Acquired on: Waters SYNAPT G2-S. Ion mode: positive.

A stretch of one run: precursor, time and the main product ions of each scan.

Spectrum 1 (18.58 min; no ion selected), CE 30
71.043:100 81.021:75 95.029:74 57.036:73 85.050:50 83.036:48 69.028:46 109.036:37 67.014:32 97.043:32 55.021:21 121.029:15 89.007:15 123.043:15 93.014:14 135.036:10 79.007:10 107.022:10

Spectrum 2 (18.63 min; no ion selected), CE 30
71.043:100 95.029:80 81.021:78 57.036:72 83.036:51 69.028:50 85.050:47 109.036:37 67.014:35 97.043:34 55.021:20 89.006:17 121.029:17 93.014:17 123.043:16 135.036:12 79.007:10 107.022:10

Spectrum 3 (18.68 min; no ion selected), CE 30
71.043:100 95.029:75 81.021:75 57.036:73 83.036:48 85.050:48 69.028:46 109.036:37 67.014:33 97.043:33 55.021:20 89.007:17 121.029:16 93.014:14 123.043:14 135.036:10 79.007:10 107.022:9

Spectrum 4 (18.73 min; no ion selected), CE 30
71.043:100 95.029:76 81.021:73 57.036:70 83.036:50 85.050:48 69.028:48 109.036:37 67.014:33 97.043:32 55.021:20 89.006:17 121.029:16 123.043:15 93.014:14 79.007:10 135.036:10 107.022:9

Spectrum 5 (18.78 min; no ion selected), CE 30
71.043:100 95.029:77 81.021:76 57.036:71 83.036:51 69.028:48 85.050:48 109.036:38 97.043:34 67.014:34 55.021:21 89.007:19 121.029:17 93.014:16 123.043:15 79.007:11 135.036:10 107.022:10

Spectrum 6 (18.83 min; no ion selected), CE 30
71.043:100 81.021:83 95.029:83 57.036:76 83.036:56 69.028:54 85.050:49 109.036:40 67.014:37 97.043:37 55.021:23 89.006:21 121.029:19 93.014:18 123.043:16 135.036:12 79.007:12 107.022:12

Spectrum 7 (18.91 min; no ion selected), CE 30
71.043:100 81.021:80 95.029:79 57.036:75 83.036:54 69.028:50 85.050:50 109.036:39 97.043:37 67.014:36 55.021:23 89.006:21 121.029:18 93.014:16 123.043:16 135.036:11 79.007:11 107.022:11

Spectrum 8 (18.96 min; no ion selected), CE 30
71.043:100 81.021:80 95.029:80 57.036:78 83.036:52 69.028:51 85.050:47 109.036:39 97.043:37 67.014:37 55.021:23 89.007:22 121.029:18 93.014:17 123.043:16 107.022:11 79.007:11 135.036:11

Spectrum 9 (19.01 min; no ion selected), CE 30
71.043:100 81.021:84 95.029:82 57.036:77 83.036:57 69.028:56 85.050:49 109.036:42 67.014:39 97.043:38 55.021:25 89.006:24 121.029:20 93.014:17 123.043:17 135.036:13 79.007:12 107.022:12

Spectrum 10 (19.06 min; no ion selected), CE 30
71.043:100 81.021:84 95.029:82 57.036:78 83.036:57 69.028:55 85.050:48 109.036:42 67.014:39 97.043:36 89.007:26 55.021:25 121.029:19 93.014:18 123.043:16 135.036:12 79.007:12 107.022:12

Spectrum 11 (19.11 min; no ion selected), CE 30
71.043:100 95.029:82 81.021:79 57.036:76 83.036:54 69.028:52 85.050:49 109.036:39 67.014:36 97.043:35 89.006:26 55.021:24 121.029:19 93.014:17 123.043:16 135.036:12 79.007:12 105.007:11

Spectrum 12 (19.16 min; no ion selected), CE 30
71.043:100 81.021:82 95.029:80 57.036:78 83.036:55 69.028:54 85.050:48 109.036:40 67.014:39 97.043:37 89.007:29 55.021:25 121.029:20 93.014:19 123.043:16 105.007:13 79.007:13 135.036:12

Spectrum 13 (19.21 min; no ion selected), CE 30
71.043:100 81.021:82 95.029:81 57.036:80 83.036:56 69.028:53 85.050:49 109.036:39 67.014:38 97.043:36 89.007:35 55.021:27 121.029:20 93.014:19 123.043:17 105.007:14 133.006:14 135.036:13

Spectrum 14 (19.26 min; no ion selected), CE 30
71.043:100 57.036:82 81.021:79 95.029:76 69.028:54 83.036:53 85.050:47 89.006:47 109.036:40 67.014:37 97.043:35 55.021:26 121.029:19 93.014:18 133.006:18 123.043:17 105.007:16 79.007:13

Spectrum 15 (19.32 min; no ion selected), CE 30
71.043:100 57.036:86 95.029:76 81.021:74 89.006:73 83.036:53 69.028:49 85.050:49 109.036:37 67.014:37 97.043:34 133.006:28 55.021:25 105.007:22 121.029:20 86.992:20 93.014:19 123.043:15

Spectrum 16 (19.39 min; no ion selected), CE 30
89.006:100 57.036:51 71.043:45 133.006:39 81.021:34 105.007:32 95.029:32 86.992:28 85.050:24 83.036:22 69.028:22 64.939:19 100.052:18 55.021:18 67.014:18 90.923:14 109.036:14 97.043:14

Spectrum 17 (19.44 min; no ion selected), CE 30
89.007:100 133.006:34 105.007:31 57.036:30 71.043:29 86.992:24 95.028:21 100.052:20 81.021:18 64.939:16 69.028:15 83.036:14 85.050:14 90.922:14 55.021:13 91.001:12 67.014:12 93.014:10

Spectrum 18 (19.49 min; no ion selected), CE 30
89.006:100 133.006:38 105.007:37 86.992:28 57.036:26 100.053:24 71.044:22 81.022:18 55.021:16 83.036:15 91.000:14 95.028:13 67.014:13 73.021:13 64.939:12 69.029:11 85.050:11 79.007:11

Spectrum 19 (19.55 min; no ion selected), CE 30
89.006:100 105.007:40 133.006:36 86.992:32 100.052:30 57.036:19 71.043:18 81.022:15 91.000:15 55.021:13 83.036:12 95.028:12 122.851:11 93.014:10 182.045:10 72.985:9 85.050:9 79.007:9

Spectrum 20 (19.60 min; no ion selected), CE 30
89.007:100 105.007:41 133.006:38 100.052:28 86.992:27 57.036:19 55.021:15 71.043:15 81.021:13 91.000:12 83.036:12 69.028:9 73.021:9 95.029:9 67.014:9 120.993:8 79.006:8 112.828:8

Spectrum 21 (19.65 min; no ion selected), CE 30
89.007:100 105.007:41 133.006:33 100.052:30 86.992:26 71.043:18 57.036:17 81.021:13 55.021:11 83.036:10 91.000:10 79.006:9 95.028:9 69.028:9 106.001:9 93.014:9 67.014:9 85.051:8

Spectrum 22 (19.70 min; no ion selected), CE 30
89.006:100 105.007:40 100.052:33 133.006:30 86.992:21 71.043:15 57.036:14 91.000:13 81.021:12 95.028:12 83.036:11 73.022:10 55.022:10 67.014:8 85.050:8 93.014:7 131.007:7 59.014:7

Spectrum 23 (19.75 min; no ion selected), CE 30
89.006:100 105.007:47 100.052:31 133.006:31 86.992:25 71.043:15 91.000:15 57.036:13 81.021:12 55.021:10 95.028:10 182.045:9 83.036:9 73.022:9 120.992:8 67.014:8 69.028:7 106.002:7

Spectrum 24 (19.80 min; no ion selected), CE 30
89.006:100 105.007:54 133.006:44 100.052:39 86.992:31 55.021:18 71.043:16 57.036:16 91.000:15 81.021:14 83.036:13 69.028:10 210.022:10 110.978:10 106.002:9 93.014:9 120.993:8 73.021:8

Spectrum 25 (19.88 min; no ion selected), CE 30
89.007:100 105.007:47 100.053:33 133.006:31 86.992:27 57.036:16 71.043:15 83.036:13 91.001:11 55.022:11 81.021:10 69.028:9 106.001:9 95.028:9 120.992:9 73.021:9 67.014:8 93.014:8

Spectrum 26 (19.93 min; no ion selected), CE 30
89.006:100 105.007:48 133.006:39 100.052:34 86.992:27 57.036:14 55.021:14 83.036:13 91.000:12 71.043:12 81.021:11 120.992:11 131.007:10 69.028:9 128.993:9 95.028:9 177.005:8 72.985:8

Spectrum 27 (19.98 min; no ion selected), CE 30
89.006:100 105.007:60 133.006:38 100.052:35 86.992:25 55.021:15 91.000:14 71.044:13 57.036:12 81.022:12 120.993:11 83.036:10 106.002:10 69.029:9 79.007:9 131.007:9 93.014:8 95.028:8
